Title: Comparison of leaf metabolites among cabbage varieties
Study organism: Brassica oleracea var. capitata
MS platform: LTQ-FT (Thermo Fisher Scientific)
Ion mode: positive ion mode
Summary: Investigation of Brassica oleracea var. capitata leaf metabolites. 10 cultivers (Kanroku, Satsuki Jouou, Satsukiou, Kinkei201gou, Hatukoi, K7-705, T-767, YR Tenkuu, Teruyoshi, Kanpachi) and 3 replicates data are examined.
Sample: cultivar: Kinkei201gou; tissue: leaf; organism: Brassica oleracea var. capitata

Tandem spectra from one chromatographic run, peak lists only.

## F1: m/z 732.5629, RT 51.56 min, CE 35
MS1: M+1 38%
```text
- 552.4755 177
- 570.3654 999
- 619.7228 45
- 620.4105 401
- 714.4356 63
```

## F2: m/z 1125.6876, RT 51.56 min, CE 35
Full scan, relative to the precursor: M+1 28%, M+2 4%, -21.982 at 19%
```text
- 995.6489 61
- 996.5757 64
- 1066.5801 941
- 1067.6130 999
- 1106.6266 193
- 1107.7241 289
```

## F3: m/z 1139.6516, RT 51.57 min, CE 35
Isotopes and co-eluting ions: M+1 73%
```text
- 1081.5889 999
- 1121.6150 347
```

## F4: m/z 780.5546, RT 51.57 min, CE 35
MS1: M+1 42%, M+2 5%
```text
- 281.3138 177
- 492.4217 147
- 500.3224 653
- 502.4658 296
- 504.1597 178
- 504.9011 311
- 518.3347 331
- 520.3274 328
- 522.2437 141
- 572.5082 182
- 582.4559 176
- 598.2908 160
- 617.0528 141
- 667.4510 421
- 668.4019 999
- 695.4547 162
- 697.3900 318
- 744.3977 300
- 749.1865 166
- 761.8456 673
- 762.9969 175
- 763.8189 145
```

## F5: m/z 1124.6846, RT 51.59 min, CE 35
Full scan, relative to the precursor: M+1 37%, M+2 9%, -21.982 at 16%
```text
- 994.5148 87
- 995.6707 74
- 1065.6215 915
- 1066.6230 999
- 1095.7421 46
- 1105.7701 247
- 1106.6837 210
```

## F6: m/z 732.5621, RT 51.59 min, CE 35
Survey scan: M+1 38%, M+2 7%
```text
- 521.1404 43
- 552.4492 193
- 570.4028 999
- 598.3571 47
- 620.3005 684
- 669.3647 50
- 714.4454 57
```

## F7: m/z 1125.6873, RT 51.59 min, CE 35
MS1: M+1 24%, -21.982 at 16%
```text
- 995.6086 58
- 1066.5925 999
- 1067.6238 655
- 1106.6467 217
- 1107.6538 173
```

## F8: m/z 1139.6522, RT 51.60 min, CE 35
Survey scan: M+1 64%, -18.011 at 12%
```text
- 1010.6548 46
- 1081.5850 999
- 1121.6066 397
```

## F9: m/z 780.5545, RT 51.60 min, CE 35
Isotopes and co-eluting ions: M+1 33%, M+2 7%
```text
- 282.2057 174
- 283.1916 256
- 425.3272 465
- 433.1011 137
- 500.4261 719
- 502.3911 662
- 506.8024 265
- 518.3524 142
- 520.2816 370
- 552.3835 242
- 572.6032 314
- 582.1693 216
- 617.7139 137
- 667.3920 976
- 668.5224 999
- 682.4954 188
- 697.3998 573
- 721.2784 395
- 722.6178 461
- 728.3651 184
- 761.4025 206
- 762.4998 304
```

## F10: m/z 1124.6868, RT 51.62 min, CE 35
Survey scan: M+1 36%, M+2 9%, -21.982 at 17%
```text
- 995.6724 68
- 1065.6260 471
- 1066.6359 999
- 1096.6233 44
- 1105.6587 115
- 1106.6421 242
```

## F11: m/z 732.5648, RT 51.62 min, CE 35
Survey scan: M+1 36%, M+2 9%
```text
- 552.4946 79
- 570.4628 698
- 593.7506 40
- 620.4098 999
```

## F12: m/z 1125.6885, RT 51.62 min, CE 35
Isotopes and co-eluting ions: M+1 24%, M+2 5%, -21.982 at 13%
```text
- 995.6648 67
- 996.6261 41
- 1066.6218 999
- 1067.6346 649
- 1106.6619 230
- 1107.6632 174
```

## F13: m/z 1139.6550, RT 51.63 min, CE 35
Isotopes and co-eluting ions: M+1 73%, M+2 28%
```text
- 1081.5978 999
- 1121.6340 394
```

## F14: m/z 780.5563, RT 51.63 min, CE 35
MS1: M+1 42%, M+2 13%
```text
- 281.1164 487
- 307.7924 319
- 352.4276 368
- 431.2281 707
- 447.1327 318
- 500.2138 726
- 502.3481 515
- 505.9103 307
- 506.5595 411
- 518.2708 579
- 548.4604 515
- 553.3699 504
- 555.5041 511
- 597.7524 387
- 667.7360 999
- 668.5948 792
- 673.5613 346
- 697.4216 707
- 722.2410 379
- 744.6945 624
- 748.6746 370
- 762.4354 972
```

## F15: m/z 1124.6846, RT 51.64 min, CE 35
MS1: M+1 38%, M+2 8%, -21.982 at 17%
```text
- 994.6097 65
- 995.7162 61
- 1038.6907 44
- 1065.6438 856
- 1066.6516 999
- 1105.6584 185
- 1106.6643 226
```

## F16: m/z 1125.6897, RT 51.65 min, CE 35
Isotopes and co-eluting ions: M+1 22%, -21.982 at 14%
```text
- 995.6707 65
- 996.6473 50
- 1066.0719 162
- 1066.6968 999
- 1067.6277 636
- 1096.6254 53
- 1106.6528 251
- 1107.6777 173
```

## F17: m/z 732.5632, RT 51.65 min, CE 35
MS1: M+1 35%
```text
- 552.4956 116
- 570.4747 858
- 575.5296 66
- 598.2615 59
- 620.5115 999
- 714.3856 67
```

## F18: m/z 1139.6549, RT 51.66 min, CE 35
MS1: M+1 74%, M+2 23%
```text
- 1081.5833 999
- 1121.6066 378
```

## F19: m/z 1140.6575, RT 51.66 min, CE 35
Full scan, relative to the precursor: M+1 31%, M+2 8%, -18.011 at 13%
```text
- 1010.5480 45
- 1081.5947 999
- 1082.6071 925
- 1121.6177 382
- 1122.6821 396
```

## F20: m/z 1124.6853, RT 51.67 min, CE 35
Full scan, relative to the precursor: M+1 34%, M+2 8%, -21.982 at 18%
```text
- 994.5757 63
- 995.5868 68
- 1038.5938 51
- 1065.6838 879
- 1066.6418 999
- 1096.7207 44
- 1105.6892 198
- 1106.6617 280
```

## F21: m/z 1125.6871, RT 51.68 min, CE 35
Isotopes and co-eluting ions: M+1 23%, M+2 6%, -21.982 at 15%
```text
- 995.6531 70
- 996.5999 72
- 1066.6141 999
- 1067.6345 953
- 1106.6475 220
- 1107.6880 266
```

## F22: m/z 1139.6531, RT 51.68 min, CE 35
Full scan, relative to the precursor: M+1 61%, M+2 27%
```text
- 1081.6064 999
- 1121.6155 389
```

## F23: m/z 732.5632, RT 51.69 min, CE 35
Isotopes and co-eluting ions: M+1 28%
```text
- 431.1070 57
- 452.2540 59
- 570.3386 603
- 587.8388 52
- 598.3823 52
- 620.4160 999
- 714.9378 53
```

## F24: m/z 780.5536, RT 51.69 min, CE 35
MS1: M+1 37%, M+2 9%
```text
- 283.3108 205
- 284.2837 290
- 319.2191 290
- 459.0764 234
- 465.5675 230
- 500.3993 999
- 505.1110 323
- 506.5461 323
- 508.4354 222
- 518.1559 257
- 554.6166 318
- 556.5001 216
- 597.1407 227
- 650.1570 358
- 667.5897 360
- 668.5652 971
- 692.9134 240
- 697.5438 818
- 719.7630 264
- 721.3488 276
- 722.3566 463
- 762.3835 924
```

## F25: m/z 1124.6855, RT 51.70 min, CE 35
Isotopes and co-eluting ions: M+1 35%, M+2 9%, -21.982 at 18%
```text
- 994.5518 77
- 995.6886 61
- 1065.6899 999
- 1066.6486 875
- 1105.6770 226
- 1106.6525 208
```

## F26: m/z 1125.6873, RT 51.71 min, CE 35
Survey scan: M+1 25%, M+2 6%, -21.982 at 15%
```text
- 995.5818 72
- 996.6807 64
- 1066.0767 223
- 1066.7587 999
- 1067.6912 793
- 1106.6002 248
- 1107.6404 247
```

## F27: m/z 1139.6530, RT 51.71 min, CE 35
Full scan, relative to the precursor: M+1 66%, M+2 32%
```text
- 1010.5415 40
- 1081.5682 999
- 1121.6448 387
```

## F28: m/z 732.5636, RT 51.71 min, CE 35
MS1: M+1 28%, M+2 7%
```text
- 552.5081 51
- 570.4205 820
- 598.4949 77
- 620.4413 999
- 669.4565 42
- 683.2335 47
- 700.9080 84
- 714.3273 91
- 715.1575 101
```

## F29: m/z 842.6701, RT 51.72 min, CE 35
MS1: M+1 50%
```text
- 597.4395 40
- 616.6387 51
- 644.6182 47
- 662.6158 113
- 679.9514 214
- 680.6162 999
- 767.8676 42
- 824.6862 110
```

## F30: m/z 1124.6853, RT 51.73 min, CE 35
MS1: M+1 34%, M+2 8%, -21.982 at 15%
```text
- 994.5745 78
- 995.6362 64
- 1065.6656 999
- 1066.6487 978
- 1105.6221 228
- 1106.6611 249
```

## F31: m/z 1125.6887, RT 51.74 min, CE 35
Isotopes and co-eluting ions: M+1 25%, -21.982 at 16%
```text
- 995.6569 64
- 996.6398 43
- 1066.6035 999
- 1067.6282 783
- 1106.5742 203
- 1107.7108 214
```

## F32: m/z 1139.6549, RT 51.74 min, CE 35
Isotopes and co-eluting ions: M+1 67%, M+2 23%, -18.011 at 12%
```text
- 1081.5911 999
- 1121.6289 380
```

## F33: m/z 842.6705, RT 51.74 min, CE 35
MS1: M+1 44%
```text
- 616.4611 45
- 662.4691 113
- 680.4433 999
- 817.6927 53
- 824.5632 110
```

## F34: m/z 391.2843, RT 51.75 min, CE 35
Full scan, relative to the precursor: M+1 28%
```text
- 149.0521 999
- 167.0881 223
- 278.9396 258
```

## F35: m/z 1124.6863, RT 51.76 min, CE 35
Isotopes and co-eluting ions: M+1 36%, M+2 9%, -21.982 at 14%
```text
- 994.5317 60
- 995.6442 76
- 1065.6672 896
- 1066.6387 999
- 1096.7003 40
- 1105.6390 201
- 1106.6140 267
```

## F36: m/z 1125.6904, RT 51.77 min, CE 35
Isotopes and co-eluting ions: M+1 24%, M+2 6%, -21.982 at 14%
```text
- 995.6302 51
- 996.6279 53
- 1066.6040 674
- 1067.6243 999
- 1097.7998 43
- 1106.6641 158
- 1107.6809 293
```

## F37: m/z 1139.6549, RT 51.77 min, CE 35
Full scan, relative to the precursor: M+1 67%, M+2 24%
```text
- 1010.5577 46
- 1081.6187 999
- 1121.6604 379
```

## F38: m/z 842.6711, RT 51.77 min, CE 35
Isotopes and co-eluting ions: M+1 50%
```text
- 662.6171 80
- 680.3906 999
```

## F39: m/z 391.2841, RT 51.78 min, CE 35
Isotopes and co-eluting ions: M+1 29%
```text
- 149.0596 999
- 167.1033 224
- 279.0566 199
```

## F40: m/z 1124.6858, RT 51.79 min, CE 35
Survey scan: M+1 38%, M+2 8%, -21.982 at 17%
```text
- 994.5881 74
- 995.6051 60
- 1065.7548 999
- 1066.6637 808
- 1105.7081 206
- 1106.7079 242
```

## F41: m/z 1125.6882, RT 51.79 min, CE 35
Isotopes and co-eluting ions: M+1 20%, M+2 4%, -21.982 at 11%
```text
- 995.6555 63
- 996.6067 48
- 1066.6245 999
- 1067.6274 713
- 1106.6472 229
- 1107.6465 184
```

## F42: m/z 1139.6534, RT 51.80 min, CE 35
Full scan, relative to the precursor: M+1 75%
```text
- 1010.5414 49
- 1081.5645 999
- 1121.5902 366
```

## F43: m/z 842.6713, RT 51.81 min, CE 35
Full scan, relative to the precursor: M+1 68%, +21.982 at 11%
```text
- 662.5458 97
- 680.4401 999
- 824.5214 53
```

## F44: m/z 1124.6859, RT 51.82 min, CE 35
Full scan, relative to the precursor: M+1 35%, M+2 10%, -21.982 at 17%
```text
- 994.6118 66
- 995.7446 59
- 1065.6898 999
- 1066.6421 919
- 1105.6622 215
- 1106.6616 232
```

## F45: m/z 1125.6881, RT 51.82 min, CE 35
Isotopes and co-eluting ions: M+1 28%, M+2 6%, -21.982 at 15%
```text
- 995.5100 82
- 996.7102 62
- 1065.7236 80
- 1066.6614 999
- 1067.5835 917
- 1106.6519 247
- 1107.6133 264
```

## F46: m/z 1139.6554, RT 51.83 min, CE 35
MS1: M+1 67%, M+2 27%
```text
- 1081.5884 999
- 1121.6414 374
```

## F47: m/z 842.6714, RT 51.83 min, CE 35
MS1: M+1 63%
```text
- 599.3776 57
- 662.6880 69
- 680.4326 999
- 824.4365 69
```

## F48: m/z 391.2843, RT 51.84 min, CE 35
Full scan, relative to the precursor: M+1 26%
```text
- 149.0545 999
- 167.0252 244
- 279.0077 239
```

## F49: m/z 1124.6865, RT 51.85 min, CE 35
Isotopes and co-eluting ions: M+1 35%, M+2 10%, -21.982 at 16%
```text
- 994.5598 76
- 995.6278 71
- 1065.6006 866
- 1066.6365 999
- 1105.6364 201
- 1106.6328 257
```

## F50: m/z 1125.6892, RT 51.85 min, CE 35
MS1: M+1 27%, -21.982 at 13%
```text
- 995.5813 80
- 996.5725 75
- 1039.6526 53
- 1066.0342 187
- 1066.8123 920
- 1067.6796 999
- 1097.7355 54
- 1106.6128 202
- 1107.6752 303
```

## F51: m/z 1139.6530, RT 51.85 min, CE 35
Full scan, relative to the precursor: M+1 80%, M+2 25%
```text
- 1081.6094 999
- 1121.6294 394
```

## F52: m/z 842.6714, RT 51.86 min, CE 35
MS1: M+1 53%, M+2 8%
```text
- 662.5239 113
- 680.5467 999
- 824.9764 76
```

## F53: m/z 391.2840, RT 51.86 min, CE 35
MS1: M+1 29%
```text
- 149.0404 999
- 167.0627 215
- 278.8963 267
```

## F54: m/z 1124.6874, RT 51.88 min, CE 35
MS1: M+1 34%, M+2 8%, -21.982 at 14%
```text
- 994.5530 41
- 995.5970 61
- 1065.6226 412
- 1066.6271 999
- 1105.6572 96
- 1106.6677 257
```

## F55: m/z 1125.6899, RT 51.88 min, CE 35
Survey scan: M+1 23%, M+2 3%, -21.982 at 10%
```text
- 995.6644 44
- 996.6404 78
- 1065.9253 62
- 1066.7911 707
- 1067.6998 999
- 1097.6929 44
- 1106.7931 175
- 1107.7275 261
```

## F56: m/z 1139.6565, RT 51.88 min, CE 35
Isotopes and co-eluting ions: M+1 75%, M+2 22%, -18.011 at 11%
```text
- 1081.6086 999
- 1121.6184 390
```

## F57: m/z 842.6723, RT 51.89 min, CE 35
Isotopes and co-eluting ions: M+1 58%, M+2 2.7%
```text
- 662.5888 121
- 680.5536 999
- 824.4139 64
```

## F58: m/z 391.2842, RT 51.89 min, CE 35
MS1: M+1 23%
```text
- 149.0158 999
- 167.0626 266
- 279.0058 218
```

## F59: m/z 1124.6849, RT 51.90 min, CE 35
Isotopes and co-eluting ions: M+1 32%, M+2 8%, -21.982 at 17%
```text
- 994.5326 79
- 995.5872 69
- 1065.6606 999
- 1066.6646 928
- 1105.6641 224
- 1106.6331 246
```

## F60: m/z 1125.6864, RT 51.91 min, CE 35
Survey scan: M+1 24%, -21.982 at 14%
```text
- 995.5477 64
- 996.5756 80
- 1039.6936 41
- 1066.5657 839
- 1067.6108 999
- 1106.6140 208
- 1107.6351 257
```

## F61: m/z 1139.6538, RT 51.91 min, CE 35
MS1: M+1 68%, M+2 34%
```text
- 1010.5214 41
- 1081.6025 999
- 1121.6259 393
```

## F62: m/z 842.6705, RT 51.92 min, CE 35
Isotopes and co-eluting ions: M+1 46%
```text
- 662.4721 81
- 680.4927 999
- 824.5004 78
```

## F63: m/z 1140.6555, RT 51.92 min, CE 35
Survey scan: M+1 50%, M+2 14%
```text
- 1011.6467 52
- 1081.6316 601
- 1082.6204 999
- 1121.6740 247
- 1122.6598 370
```
